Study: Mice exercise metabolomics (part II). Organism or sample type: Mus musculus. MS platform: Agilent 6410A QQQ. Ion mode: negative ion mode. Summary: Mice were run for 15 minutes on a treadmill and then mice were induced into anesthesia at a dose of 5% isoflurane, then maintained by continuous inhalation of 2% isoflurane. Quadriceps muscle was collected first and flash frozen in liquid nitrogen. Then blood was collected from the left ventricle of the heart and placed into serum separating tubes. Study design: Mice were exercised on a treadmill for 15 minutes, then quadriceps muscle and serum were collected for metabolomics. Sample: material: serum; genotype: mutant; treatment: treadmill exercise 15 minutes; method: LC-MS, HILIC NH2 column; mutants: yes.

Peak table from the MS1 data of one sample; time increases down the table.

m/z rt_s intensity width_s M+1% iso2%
258.931 976 8.6e2 9 - -
171.014 976 8.5e2 7 - -
306.997 976 8.1e2 6 - -
59.022 977 2.3e3 25 - -
263.057 977 1.0e3 13 - -
288.972 977 8.6e2 6 - -
880.023 978 8.7e2 56 - -
174.963 978 8.1e2 8 - -
259.030 979 3.4e3 12 - -
210.937 979 2.3e3 12 - -
338.981 979 2.1e3 8 - -
236.864 979 1.9e3 29 - -
340.978 979 1.3e3 7 - -
129.024 979 8.3e2 11 - -
173.966 979 7.8e2 10 - -
325.026 980 1.9e3 11 - -
211.005 980 1.6e3 6 - -
822.107 980 1.3e3 7 31 -
160.849 980 1.2e3 13 - -
78.966 980 1.2e3 13 - -
125.006 980 1.1e3 8 - -
188.906 980 8.8e2 33 - -
132.941 981 2.1e3 16 - -
195.817 981 1.9e3 13 - -
160.844 981 1.3e3 12 - -
116.964 981 1.2e3 39 - -
470.262 981 1.2e3 11 - -
110.902 981 1.1e3 33 - -
264.045 981 1.0e3 8 - -
327.016 981 1.0e3 19 - -
331.111 981 8.8e2 10 - -
784.150 982 3.6e3 9 32 13
127.081 982 3.1e3 8 - -
339.035 982 1.3e3 18 - -
171.139 982 1.3e3 29 - -
425.087 983 2.4e3 9 20 -
283.270 983 2.1e3 20 - -
603.008 983 1.3e3 9 - -
256.242 983 9.4e2 11 - -
115.079 984 1.3e3 11 - -
199.809 984 1.2e3 9 - -
194.909 984 8.8e2 19 - -
174.957 984 8.6e2 18 - -
190.896 985 1.1e3 6 - -
463.041 985 9.8e2 8 - -
210.935 986 3.1e3 18 - -
59.017 986 2.6e3 38 - -
118.946 986 1.8e3 6 - -
208.855 986 1.1e3 6 - -
170.899 986 9.1e2 7 - -
209.937 986 8.9e2 15 - -
241.149 987 1.9e3 9 - -
60.996 987 1.5e3 31 - -
248.045 987 1.4e3 13 - -
250.983 987 1.0e3 14 - -
154.945 988 3.2e3 8 - -
397.979 988 8.1e2 8 - -
457.972 988 7.8e2 5 - -
395.981 989 2.1e3 6 - -
360.002 989 1.3e3 6 - -
143.110 989 1.1e3 71 - -
596.020 989 1.1e3 26 - -
173.961 989 9.4e2 40 - -
72.973 989 8.6e2 39 - -
359.124 989 8.2e2 7 - -
248.049 990 1.5e3 20 - -
234.928 990 9.9e2 16 - -
397.973 991 1.2e3 9 - -
470.260 991 1.1e3 21 - -
344.034 991 1.1e3 27 - -
327.021 991 1.0e3 23 - -
234.924 991 1.0e3 30 - -
172.887 991 8.2e2 17 - -
228.851 991 8.0e2 13 - -
141.018 991 7.8e2 9 - -
233.927 992 9.5e2 25 - -
261.061 993 1.8e3 42 - -
176.047 993 1.2e3 45 - -
174.960 993 9.0e2 10 - -
210.932 994 2.7e3 19 - -
136.937 994 1.3e3 19 - -
114.929 994 8.4e2 42 - -
513.301 994 7.9e2 23 - -
487.286 995 2.1e3 35 - -
288.914 995 1.8e3 26 - -
258.926 995 1.2e3 12 - -
256.240 995 8.0e2 36 - -
274.057 996 1.7e3 30 - -
380.987 996 1.3e3 7 - -
503.278 996 1.2e3 55 - -
345.011 996 1.1e3 7 - -
220.889 996 1.1e3 25 - -
108.904 996 8.7e2 35 - -
418.945 996 8.0e2 7 - -
398.957 997 2.5e3 7 - -
132.938 997 2.0e3 14 - -
488.283 997 9.8e2 12 - -
444.242 997 8.5e2 28 - -
436.915 997 8.4e2 9 - -
434.917 998 1.6e3 8 - -
